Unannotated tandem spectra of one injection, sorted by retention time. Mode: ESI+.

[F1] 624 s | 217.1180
mz,intensity
70.066,100
106.051,56
84.045,23
116.071,23
217.119,18
60.045,6
74.061,6
100.077,5
173.140,4
88.040,4
199.072,3
126.056,3
171.077,3
117.103,3
116.035,3
71.069,2
199.110,2
142.098,2
130.051,2

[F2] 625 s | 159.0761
mz,intensity
131.082,100
114.056,22
102.056,12
76.929,10
159.077,9
113.071,9
85.077,8
70.066,8
142.050,6
56.051,5
112.076,4
87.092,4
88.040,4
100.040,4
58.066,4
74.061,2
132.085,2
86.061,1
72.069,1
96.045,1
99.045,1

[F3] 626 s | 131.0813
mz,intensity
84.045,100
131.082,92
102.056,77
88.040,52
56.051,33
85.077,30
86.097,24
58.066,15
72.069,11
86.061,10
70.066,10
60.045,10
87.092,10
85.029,9
114.056,8
72.045,8
84.081,7
113.072,6
85.048,6
88.077,4
68.050,3
74.061,3
100.040,3
74.025,3
57.034,2
114.962,2
91.055,2
73.029,2

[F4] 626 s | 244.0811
mz,intensity
130.050,100
97.029,39
226.071,34
84.045,15
180.066,15
226.119,11
116.071,9
227.103,9
142.050,7
70.066,4
131.054,3
208.059,3
162.054,2
152.071,2
212.140,2
101.926,2

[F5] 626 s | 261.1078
mz,intensity
243.098,100
261.109,54
213.087,19
171.011,12
155.017,12
225.088,9
124.053,9
244.101,5
130.050,4
149.024,4
84.045,3
187.104,3
88.040,3
70.066,3
183.077,2
86.097,2

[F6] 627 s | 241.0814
mz,intensity
84.045,100
130.050,33
241.082,10
85.066,10
129.066,5
223.072,4
195.076,3
102.055,2
167.082,2
110.072,2
103.076,2
224.075,1
60.046,1
113.072,1

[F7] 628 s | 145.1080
mz,intensity
86.061,100
128.082,22
85.029,18
145.109,17
60.057,16
97.029,8
69.034,8
100.076,7
100.040,3
81.034,3
98.061,3
61.029,2
72.045,2
87.064,2
99.045,2
118.050,1
103.087,1
99.056,1

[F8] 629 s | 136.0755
mz,intensity
91.055,100
136.076,73
119.050,61
92.058,5
89.060,4
118.066,2
71.050,2
81.034,2
107.050,2
120.053,2
108.045,1
81.070,1
109.066,1

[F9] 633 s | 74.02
mz,intensity
56.050,100
57.035,23
55.430,16
59.691,15

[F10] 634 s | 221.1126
mz,intensity
74.061,100
120.066,37
203.102,13
221.115,7
56.051,7
130.050,6
159.077,5
102.056,5
132.066,4
130.087,2
204.106,1
202.072,1
104.027,1
103.040,1

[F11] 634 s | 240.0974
mz,intensity
194.093,100
240.099,94
166.098,23
95.061,19
212.103,18
196.108,14
60.045,8
84.045,8
222.088,5
90.988,5
85.066,5
142.048,4
229.847,4
121.057,4
177.113,4
53.898,3

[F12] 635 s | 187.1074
mz,intensity
70.066,100
187.108,17
116.071,12
71.069,2
88.022,2

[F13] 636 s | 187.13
mz,intensity
70.066,100
116.071,16
88.022,3
71.069,3

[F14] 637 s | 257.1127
mz,intensity
257.114,100
239.103,19
70.066,10
124.040,10
116.071,3
197.092,2
174.823,2

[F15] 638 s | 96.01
mz,intensity
68.050,100
54.035,21
69.034,19
84.992,17

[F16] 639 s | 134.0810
mz,intensity
74.061,100
88.077,31
134.081,17
56.050,8
70.066,4
58.066,4
74.025,4
116.071,3
75.064,1
98.061,1

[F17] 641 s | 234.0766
mz,intensity
144.993,100
234.077,62
112.074,39
212.829,3
104.071,3
68.934,2
58.072,2

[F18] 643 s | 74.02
mz,intensity
56.051,100

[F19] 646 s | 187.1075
mz,intensity
70.066,100
116.071,41
187.108,28
114.055,21
88.022,20
82.066,11
124.076,4
141.103,4
128.071,3
83.086,3
142.087,2
71.069,1

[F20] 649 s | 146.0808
mz,intensity
82.066,100
146.081,99
100.076,63
86.061,55
128.071,48
55.055,14
128.082,11
60.045,9
60.056,9
70.030,8
87.064,5
100.040,5
84.045,3
87.045,3
118.051,2
88.040,2
89.026,2

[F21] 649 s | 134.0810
mz,intensity
74.061,100
88.076,24
134.081,17
56.050,7
58.066,5
70.066,2
75.064,2
74.025,2
89.060,2
116.071,1
74.932,1
89.080,1

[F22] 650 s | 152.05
mz,intensity
152.047,100
59.074,31
58.066,26
134.061,5
72.945,2

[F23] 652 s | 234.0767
mz,intensity
144.993,100
234.078,62
112.074,28
174.076,5
205.055,4
170.211,4

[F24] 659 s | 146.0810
mz,intensity
146.082,100
82.066,95
100.076,60
128.071,44
86.061,40
55.055,13
60.057,8
128.082,6
87.045,4
72.045,3
60.045,3
83.069,2

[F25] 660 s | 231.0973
mz,intensity
213.088,100
169.061,52
231.098,38
213.038,9
183.078,7

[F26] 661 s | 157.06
mz,intensity
114.056,100
111.056,96
157.061,92
95.061,38
139.050,36
116.972,17
86.061,17
74.932,9
98.061,9
70.066,6
134.997,6
116.986,5
115.087,4
85.058,4
51.897,3
51.988,3

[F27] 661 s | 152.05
mz,intensity
152.048,100
59.074,30
58.066,25
89.091,4
134.061,3
143.159,2
58.889,2

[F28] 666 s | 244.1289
mz,intensity
70.066,100
226.119,24
116.071,24
127.087,23
227.103,20
244.131,16
155.082,10
141.103,9
181.058,8
169.098,7
84.045,5
209.092,4
165.906,4

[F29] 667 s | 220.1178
mz,intensity
116.071,100
98.061,22
220.118,12
104.108,11
132.066,6
154.050,3
87.045,3
117.075,2
86.061,2
90.056,2
70.066,2
202.072,2
200.252,1
205.974,1
60.045,1
68.017,1
59.941,1

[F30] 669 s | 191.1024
mz,intensity
120.066,100
74.061,18
132.066,14
130.050,13
173.093,12
191.103,9
102.056,9
149.024,7
88.040,6
145.097,3
56.050,2
84.046,1
94.013,1
127.087,1

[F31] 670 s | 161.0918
mz,intensity
90.056,100
161.093,33
86.061,21
115.087,7
114.056,3
143.082,3
97.030,3

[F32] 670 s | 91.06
mz,intensity
65.039,100
73.085,25
74.097,23

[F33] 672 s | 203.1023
mz,intensity
116.071,100
203.103,39
142.087,36
60.045,21
70.066,20
170.045,18
185.093,17
144.066,14
124.040,14
187.071,6
86.061,6
87.056,5
157.098,5
145.061,4
88.040,4
114.055,4
186.095,4
102.092,4
186.076,4
113.927,3
132.066,3
143.090,3
84.045,3
117.075,3

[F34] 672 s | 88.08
mz,intensity
88.077,100
70.066,30
72.082,14
72.045,5

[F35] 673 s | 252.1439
mz,intensity
252.145,100
104.108,80
98.985,59
132.102,20
162.999,16
155.043,10
134.046,5
69.035,4
230.967,4
187.184,4
95.856,4
108.942,4
59.050,3
56.973,3

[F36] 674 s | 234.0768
mz,intensity
144.993,100
234.078,59
112.074,37
174.077,21
212.832,5
69.933,4
163.003,4
86.061,4
66.968,4
79.059,4
50.030,3

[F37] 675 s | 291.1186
mz,intensity
273.108,100
255.098,60
291.119,43
213.088,32
219.084,19
243.098,18
214.030,5
66.000,4
62.965,4
65.011,4
70.925,4
56.990,4

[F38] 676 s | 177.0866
mz,intensity
60.045,100
74.061,25
90.056,11
88.022,8
149.024,8
131.082,7
159.077,6
177.088,6
70.066,3
92.072,3
84.045,2
118.050,2
114.055,1
132.066,1
88.040,1
71.069,1

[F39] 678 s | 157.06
mz,intensity
111.056,100
157.061,68
139.051,28
114.056,18
116.973,5
112.059,3
129.004,3
95.061,2
57.071,2
83.061,2
99.878,2

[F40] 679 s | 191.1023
mz,intensity
120.066,100
132.066,17
74.061,14
191.104,12
130.051,11
173.093,11
149.024,9
102.056,6
70.066,5
111.045,5
159.077,4
172.999,3
96.045,3

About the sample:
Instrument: Q Exactive
Preparation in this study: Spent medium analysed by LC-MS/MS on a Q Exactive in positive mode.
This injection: run type: medium control; method: Q Exactive, positive mode, LC-MS/MS; material: spent medium; treatment: no bacteria (control)
Title: Avena isolates exudates uptake
Keywords: Avena, isolates, exudates, uptake
Repository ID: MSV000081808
